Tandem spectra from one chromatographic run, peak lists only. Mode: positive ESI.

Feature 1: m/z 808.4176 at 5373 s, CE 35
over 10% at m/z 419.4030	496.4506.
up to 10% at m/z 313.3401	566.4138.

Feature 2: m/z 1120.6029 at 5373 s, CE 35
over 10% at m/z 371.3187	376.0526	419.2147	478.7416	486.7119	514.5889	542.2169	639.4852	787.7301	808.7771	902.5010	931.8000	940.1310	1051.9906	1060.5781	1062.0540	1078.3022	1096.7246.

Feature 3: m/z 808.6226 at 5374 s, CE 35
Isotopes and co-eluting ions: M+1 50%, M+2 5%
over 10% at m/z 419.4470	496.4193.
up to 10% at m/z 313.2899	566.4232.

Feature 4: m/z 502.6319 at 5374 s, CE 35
over 10% at m/z 201.2153	336.2638	346.6559	355.0475	386.3571	396.1407	414.3789	435.4585	445.5265	453.1772	459.4010	461.2243	471.2769	472.2214	474.8073	479.4163	484.3360	485.4439.

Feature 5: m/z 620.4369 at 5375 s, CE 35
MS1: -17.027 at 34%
over 10% at m/z 409.3573	425.2784	601.5722	603.2718.
up to 10% at m/z 277.2719	321.2186	411.2747	426.2801	587.5787.

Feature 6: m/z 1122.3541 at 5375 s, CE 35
over 10% at m/z 878.1418	879.2362	890.2552	891.4132	990.1622	991.1975.
up to 10% at m/z 316.0208	340.3237	638.1248	679.4642	766.2910	778.8459	785.4238	796.0255	908.2999	974.7139	1076.1558	1104.0642.

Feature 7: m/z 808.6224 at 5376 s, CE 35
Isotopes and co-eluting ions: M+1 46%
over 10% at m/z 313.3528	419.3569	496.4659	497.5472.
up to 10% at m/z 420.4272.

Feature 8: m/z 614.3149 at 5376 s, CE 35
over 10% at m/z 283.3252	442.3675	465.2557	478.7955	483.5133	497.3889	539.4386	545.4153	553.4293	567.7940	568.5062	577.4818	578.7280	580.0027	595.4941	596.5766	597.6165	605.3366.

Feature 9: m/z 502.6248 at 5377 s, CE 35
over 10% at m/z 235.2888	308.1696	333.9503	373.2316	404.4096	416.4718	443.5405	445.4444	467.1002	471.5002	474.3905	480.5317	484.5259	485.5595	493.3257.
up to 10% at m/z 292.2236	295.1895	435.3705.

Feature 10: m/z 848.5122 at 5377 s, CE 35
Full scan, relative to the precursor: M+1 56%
over 10% at m/z 591.4692	727.3370	830.7744	831.4766.
up to 10% at m/z 373.3181	417.0432	441.3736	496.3494	592.5052	829.6960.

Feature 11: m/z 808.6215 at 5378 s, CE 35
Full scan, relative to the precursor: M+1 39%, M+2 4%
over 10% at m/z 419.3435	496.4664	497.4638.
up to 10% at m/z 313.3806	420.3934.

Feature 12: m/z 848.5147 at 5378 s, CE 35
over 10% at m/z 727.3863	830.6885	831.4003.
up to 10% at m/z 373.3642	441.1021	591.4610	659.4084.

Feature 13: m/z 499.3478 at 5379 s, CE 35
over 10% at m/z 184.0975	185.0496	480.6779	481.5290.
up to 10% at m/z 186.0630	327.3798	439.2196	453.2771	455.2964	467.4254	479.5335.

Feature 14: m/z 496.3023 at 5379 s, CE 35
over 10% at m/z 183.9797	478.4345.

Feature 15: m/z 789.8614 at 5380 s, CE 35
over 10% at m/z 328.1395	432.3176	452.4709	465.1679	498.9101	515.9557	619.4714	634.5089	648.2692	711.5884	730.6116	741.1631	743.2733	745.9193	753.3897	771.6185	772.5724.
up to 10% at m/z 610.0286.

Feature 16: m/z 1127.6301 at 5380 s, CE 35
over 10% at m/z 513.5452	597.6212	638.5413	673.5359	795.5829	848.3971	887.6604	904.8992	941.8583	995.2471	1024.6523	1055.6501	1082.0278	1091.6310	1099.7750	1108.0824	1108.7532	1109.9189.

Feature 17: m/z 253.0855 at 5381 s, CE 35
over 10% at m/z 151.0372	197.1343	211.2251	225.1911	235.0531	238.1037.
up to 10% at m/z 103.0282	141.0670	147.1801	155.0615	168.2145	169.0495	179.1020	183.2279	195.1489	207.2098	217.1330	223.1129.

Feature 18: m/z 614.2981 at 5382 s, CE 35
over 10% at m/z 219.2669	279.1471	339.3458	405.8645	415.2027	417.2899	468.0486	549.4356	551.5943	553.5582	555.3441	558.3726	567.5523	568.2675	583.1882	595.4722	596.4178	597.2715.

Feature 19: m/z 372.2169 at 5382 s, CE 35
over 10% at m/z 141.9742	184.0191.
up to 10% at m/z 353.3297	354.3466	356.1263.

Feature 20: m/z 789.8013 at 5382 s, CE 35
over 10% at m/z 508.0846	515.3721	565.5806	575.2867	609.4077	643.3215	659.3389	676.1850	684.3192	699.5524	733.1589	738.2075	742.8926	745.7953	754.1794	757.9376	771.6650	789.8063.

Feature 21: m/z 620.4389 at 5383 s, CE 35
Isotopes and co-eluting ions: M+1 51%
over 10% at m/z 409.3492	425.3450	601.4379	603.2589.
up to 10% at m/z 277.2712	321.2581	411.3715	423.3316	426.3580	491.3663	588.7032.

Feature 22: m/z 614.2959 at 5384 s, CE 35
over 10% at m/z 249.2744	307.3085	344.6841	371.2348	385.3209	413.3762	419.2753	496.4610	499.4970	539.5733	554.5206	555.5756	568.9057	579.1598	581.2585	595.5370	596.4801	597.4840.

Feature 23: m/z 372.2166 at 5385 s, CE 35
over 10% at m/z 142.0277	184.0533.
up to 10% at m/z 353.2602	354.2732.

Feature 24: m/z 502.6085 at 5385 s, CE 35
over 10% at m/z 249.1819	287.2195	298.0644	331.1419	356.2158	403.3005	428.5154	443.2741	453.2203	456.2967	457.5007	466.3995	467.2941	471.5067	474.6940	484.4223	485.2702	493.4290.

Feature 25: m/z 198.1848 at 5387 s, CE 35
over 10% at m/z 68.9299	79.0186	81.0260	83.0952	93.0037	95.0206	96.9248	99.9156	107.0558	111.0865	114.0114	121.0189	124.9951	128.1265	135.0341	156.0970	180.1264	181.1155.

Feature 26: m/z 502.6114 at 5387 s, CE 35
over 10% at m/z 219.1225	242.3024	280.0746	335.3469	354.2817	362.2741	379.2981	439.2169	441.1717	442.3389	446.4772	456.1762	458.7310	470.3653	471.3006	475.2826	484.3991	485.2557.

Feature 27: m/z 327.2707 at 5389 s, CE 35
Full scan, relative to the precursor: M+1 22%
over 10% at m/z 309.2787	310.2787.
up to 10% at m/z 128.9488	143.0822	155.1467	213.1808	214.2536	227.1697	249.2287	250.2661	282.2565	300.2522.

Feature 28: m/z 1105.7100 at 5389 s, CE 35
over 10% at m/z 484.6958	587.7535	682.9669	745.5858	746.7430	775.3468	835.8700	847.6885	897.8367	912.5719	924.5579	973.8102	975.5465	1006.1135	1015.7927	1042.5476	1059.3835	1087.1421.

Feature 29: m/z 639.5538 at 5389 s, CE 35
over 10% at m/z 333.2949	368.7551	388.7643	406.9622	410.2765	412.2900	510.5001	579.4174	593.4099	607.7664	620.6629	621.5301	622.2276	622.8533.
up to 10% at m/z 313.3220	467.3148	493.5961	565.5589.

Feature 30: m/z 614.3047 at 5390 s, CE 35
over 10% at m/z 278.9721	375.4019	449.0089	479.3799	483.3770	513.5158	516.4215	537.4022	567.4699	568.4604	569.5942	577.6157	581.3502	585.6392	595.3731	596.4554	597.3862	605.3577.

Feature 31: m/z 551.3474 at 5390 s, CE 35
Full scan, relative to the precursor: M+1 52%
over 10% at m/z 403.3903	404.3811	417.2869	493.4957	495.2458	533.3114.
up to 10% at m/z 321.1306	345.4089	379.4456	388.7966	416.6714	459.1272	491.4381	497.0735	505.3831	521.6718	532.5233	534.3855.

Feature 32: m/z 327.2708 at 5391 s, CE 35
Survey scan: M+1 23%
over 10% at m/z 309.2982	310.2862.
up to 10% at m/z 129.0154	143.0396	213.2171	214.1594	228.1556	249.2501	250.2492	282.2666	291.2582.

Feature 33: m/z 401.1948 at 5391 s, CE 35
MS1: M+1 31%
over 10% at m/z 123.0001	150.9310	168.9602	174.9972	184.9124	215.1053	301.2826	313.3658	317.0765	339.2049	382.4337	383.2925.
up to 10% at m/z 154.9650	201.1801	213.1370	283.2718	341.3319	364.4231.

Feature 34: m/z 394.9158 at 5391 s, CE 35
over 10% at m/z 151.9480	256.0821	259.0966	265.2912	304.2970	335.3168	337.3289	342.2869	348.2389	349.2959	362.4280	366.3954	376.3988	377.4461.
up to 10% at m/z 223.0009	316.3210	336.3318	359.0848.

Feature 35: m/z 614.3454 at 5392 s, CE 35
over 10% at m/z 341.1450	410.8430	425.3308	429.3075	513.9377	533.6138	553.3533	554.4935	555.3825	567.5637	568.4979	569.5071	578.8901	581.7443	585.4037	595.5012	596.5638	597.3502.

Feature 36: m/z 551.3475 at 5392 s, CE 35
over 10% at m/z 403.3337	404.3237	417.3536	495.4553	532.5826	533.3985.
up to 10% at m/z 337.1976	379.2299	421.2469	422.3747	463.3469	475.6695	476.3549	477.4506	491.3803	493.2880	505.3502	521.0989.

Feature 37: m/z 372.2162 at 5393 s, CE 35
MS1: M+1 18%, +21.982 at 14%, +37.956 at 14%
over 10% at m/z 141.9836	183.9952	185.0704.
up to 10% at m/z 355.2619	356.2960.

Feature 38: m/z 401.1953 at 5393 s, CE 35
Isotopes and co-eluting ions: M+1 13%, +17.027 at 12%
over 10% at m/z 123.0394	150.9794	169.0399	184.9790	212.8779	301.1219	313.3576	317.2407	339.2349	382.4181	383.3114.
up to 10% at m/z 157.0350	175.0656	215.1680	241.2517	283.1223	331.1254	341.4027.

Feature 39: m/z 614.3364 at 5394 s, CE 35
over 10% at m/z 351.3406	367.3925	395.2537	401.2242	476.5172	483.3873	499.3065	515.0708	553.5024	555.4542	565.1786	568.3567	569.4967	571.9361	581.5712	595.5198	596.4931	597.3419.

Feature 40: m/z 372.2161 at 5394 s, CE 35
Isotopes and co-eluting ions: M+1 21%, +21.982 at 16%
over 10% at m/z 141.9704	184.0385	185.0707.
up to 10% at m/z 355.2926.

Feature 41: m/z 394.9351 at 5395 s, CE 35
over 10% at m/z 152.0540	256.0554	265.0758	279.2255	335.2986	337.3304	348.3933	349.2021	350.7235	358.3159	362.3517	366.2382	377.4188.
up to 10% at m/z 257.1884	307.3124	341.3317	352.3006	365.2255.

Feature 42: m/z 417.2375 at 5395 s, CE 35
over 10% at m/z 239.1217	265.0914	267.1194	274.3341	340.2816	372.3596	389.3152	399.4211	400.3528.
up to 10% at m/z 144.0739	210.1694	257.2488	322.3362	357.3988	371.3503	382.3202	398.3409.

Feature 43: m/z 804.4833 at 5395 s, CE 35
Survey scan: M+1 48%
over 10% at m/z 683.3253	785.6298	786.7642	787.3771.
up to 10% at m/z 309.0546	373.3400	416.8970	674.1049	699.3425	743.3991	781.5869.

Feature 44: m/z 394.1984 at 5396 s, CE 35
over 10% at m/z 151.9950	256.2573	265.2523	304.3426	335.3639	348.3206	365.6807	366.4377	375.3094	376.3190	377.3613	385.4548.
up to 10% at m/z 259.2521	294.3648	319.6880	336.1433	352.3513	362.2027.

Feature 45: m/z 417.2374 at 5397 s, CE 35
over 10% at m/z 239.1807	265.0653	267.0927	274.2578	340.2881	389.3916	399.3305	400.2887.
up to 10% at m/z 144.0280	210.1664	257.1639	322.3577	357.3261	371.3370	372.1891	381.2513	382.2735	398.3927.

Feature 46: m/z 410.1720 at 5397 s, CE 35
over 10% at m/z 351.3741	373.2715	378.2667	391.4242	392.3393	400.7849.
up to 10% at m/z 181.1515	209.9132	225.9802	295.2396	307.1263	321.2779	340.2012	363.1571	364.3059	369.3143	377.2057	381.2713.

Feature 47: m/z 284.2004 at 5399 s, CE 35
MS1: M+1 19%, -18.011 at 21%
over 10% at m/z 130.0678	156.1406	157.0408	186.1480	200.1835	248.2430	256.2352	266.2149.
up to 10% at m/z 121.9912	158.0110	170.0535	172.0638	184.1712	185.1600	199.1215	242.2773	254.2962	267.2080.

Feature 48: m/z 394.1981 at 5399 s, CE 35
over 10% at m/z 151.9391	256.0266	265.0089	304.2365	335.3263	348.3026	362.1048	365.6885	366.3393	375.3571	376.2498.
up to 10% at m/z 224.1666	226.1789	302.3328	320.3687	331.3256	344.9887	347.2067.

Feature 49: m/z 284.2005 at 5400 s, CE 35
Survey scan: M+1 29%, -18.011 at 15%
over 10% at m/z 130.0632	156.0218	157.0511	200.0421	248.2845	256.2949	266.2073.
up to 10% at m/z 122.1199	158.1136	168.1311	172.1260	184.0948	185.0756	186.1742	199.1000	242.1794	254.1830	267.1545.

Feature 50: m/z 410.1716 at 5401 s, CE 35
over 10% at m/z 312.3118	351.3074	363.2779	365.2817	374.0037	378.2209	391.3454	392.2764.
up to 10% at m/z 182.0029	237.1564	250.2803	332.3449	349.2886	350.3088	352.2930	354.1716	364.2884	369.3665.

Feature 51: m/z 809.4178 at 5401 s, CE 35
over 10% at m/z 419.3569	496.4670	497.5505	661.3015	790.4232	791.4774.
up to 10% at m/z 313.3722	643.3601	715.4481.

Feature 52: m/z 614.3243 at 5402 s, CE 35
over 10% at m/z 390.4436	441.3307	443.0114	468.5414	519.4081	525.3688	549.4180	553.4832	567.6111	569.4813	570.3093	572.2155	577.3965	578.5884	582.4678	595.3848	596.4211	597.3832.

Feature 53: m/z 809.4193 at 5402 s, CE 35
over 10% at m/z 419.3576	496.4904	497.5325	661.4387	790.4360	791.5101.
up to 10% at m/z 313.3680	420.4172	643.3296	662.4498	715.5155	733.4510.

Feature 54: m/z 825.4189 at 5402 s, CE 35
over 10% at m/z 271.0814	337.2594	374.9423	461.4641	511.5201	512.4890	513.4697	591.4400	600.4122	628.9897	695.9616	704.7276	750.7615	779.8305	788.4390	793.5568	806.5170	807.5422.

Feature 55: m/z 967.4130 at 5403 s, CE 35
over 10% at m/z 491.3036	518.4614	535.1995	535.8542	579.3081	622.9974	723.6506	778.5355	797.5154	812.3925	820.0444	837.5917	922.4057	925.8902	949.0959	950.0837.
up to 10% at m/z 773.5215	906.3192.

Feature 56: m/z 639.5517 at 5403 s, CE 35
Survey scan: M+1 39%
over 10% at m/z 371.3247	389.2820	406.9939	467.4409	479.2478	495.2670	496.5416	509.3717	517.7490	565.8150	579.4284	581.0588	598.0146	609.6917	611.2144	620.8651	621.5493	622.6113.

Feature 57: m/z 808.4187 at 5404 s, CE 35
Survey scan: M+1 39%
over 10% at m/z 419.3631	496.5403	643.4694	661.3395	790.4453.
up to 10% at m/z 313.3069	715.4675.

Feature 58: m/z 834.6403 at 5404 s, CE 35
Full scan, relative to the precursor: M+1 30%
over 10% at m/z 496.4734.
up to 10% at m/z 419.4455.

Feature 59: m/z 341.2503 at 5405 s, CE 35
over 10% at m/z 323.2478.
up to 10% at m/z 305.2406.

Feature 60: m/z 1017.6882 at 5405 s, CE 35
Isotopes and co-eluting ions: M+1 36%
over 10% at m/z 478.4449	495.8996	496.5450	504.4434	522.3455	955.8348	958.7815.
up to 10% at m/z 367.2626	510.6039	625.3750	646.6558	679.5964	746.8076	839.0975	888.6168	971.1544	981.8502	999.8848.

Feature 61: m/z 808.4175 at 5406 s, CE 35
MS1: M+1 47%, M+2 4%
over 10% at m/z 496.4773	661.2719	790.3720.
up to 10% at m/z 313.3456	419.3649	643.3781	715.6672	733.4745.

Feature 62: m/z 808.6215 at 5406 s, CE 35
over 10% at m/z 496.5122	643.3739	661.3220	790.3923.
up to 10% at m/z 419.3567	679.2389	715.5085	733.5994.

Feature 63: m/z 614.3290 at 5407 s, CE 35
over 10% at m/z 402.3460	423.3591	440.3367	455.3555	459.2153	500.2448	514.8729	525.3894	545.3654	550.2932	553.8235	555.4558	565.2213	570.4027	579.4155	595.6091	596.3111	597.1928.

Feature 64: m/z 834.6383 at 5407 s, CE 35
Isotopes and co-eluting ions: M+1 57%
over 10% at m/z 419.4326	496.4599.

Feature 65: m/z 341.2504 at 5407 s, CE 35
over 10% at m/z 323.2877.
up to 10% at m/z 305.2473.

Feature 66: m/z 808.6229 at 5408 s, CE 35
over 10% at m/z 496.4664	643.4431	661.3869	790.3969.
up to 10% at m/z 419.4002	715.5225	733.4834.

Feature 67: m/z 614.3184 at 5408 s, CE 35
over 10% at m/z 267.2908	293.0854	417.0129	447.2476	453.6597	501.4196	541.4344	545.6348	553.5618	557.9877	567.6170	568.5078	579.2941	584.4139	595.0913	595.9010	596.5333	597.3801.

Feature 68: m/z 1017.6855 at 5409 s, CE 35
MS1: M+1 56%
over 10% at m/z 478.4463	496.4825	504.3658	510.6071	522.2755	625.4680	629.2151	944.2301	999.6035.
up to 10% at m/z 309.1251	641.1692	686.6430	790.5703	803.7264	972.8817	981.3401.

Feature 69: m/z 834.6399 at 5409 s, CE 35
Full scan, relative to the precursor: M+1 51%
over 10% at m/z 496.4461	497.5319.
up to 10% at m/z 419.4036.

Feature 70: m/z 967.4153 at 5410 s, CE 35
over 10% at m/z 364.2943	425.1543	459.4108	478.1735	515.5375	518.4274	535.4507	579.2937	594.5326	645.5399	686.2407	697.7463	698.3885	766.4138	943.2251	948.4558	949.6301	950.4297.

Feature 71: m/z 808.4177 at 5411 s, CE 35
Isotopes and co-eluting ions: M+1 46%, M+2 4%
over 10% at m/z 496.4888	497.4954	662.3939	791.4377	792.5116.
up to 10% at m/z 498.4307	644.4083	663.3680	716.4986	734.4506.

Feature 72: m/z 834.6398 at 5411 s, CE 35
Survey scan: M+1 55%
over 10% at m/z 496.4587	497.4496.
up to 10% at m/z 419.3553.

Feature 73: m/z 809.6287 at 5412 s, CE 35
over 10% at m/z 496.4388	497.5663	644.3199	662.4690	716.4106	791.3675.
up to 10% at m/z 313.2958	419.4187	661.8055	734.4338.

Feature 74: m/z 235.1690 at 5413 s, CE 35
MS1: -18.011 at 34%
over 10% at m/z 121.0461	175.1242	179.0530	189.0864	207.1807	217.2195.
up to 10% at m/z 109.0262	119.1430	122.9503	125.0190	133.0828	137.0524	141.0793	147.1290	161.0552	177.1243	191.1247	193.1136.

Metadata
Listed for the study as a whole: Petroselinum crispum, blank sample
Acquired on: LTQ-FT (Thermo Fisher Scientific)
Run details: treatment: cultivation shelf grown; tissue: root; cultivar: Paramount
Dataset: LC-MS analysis of parsley
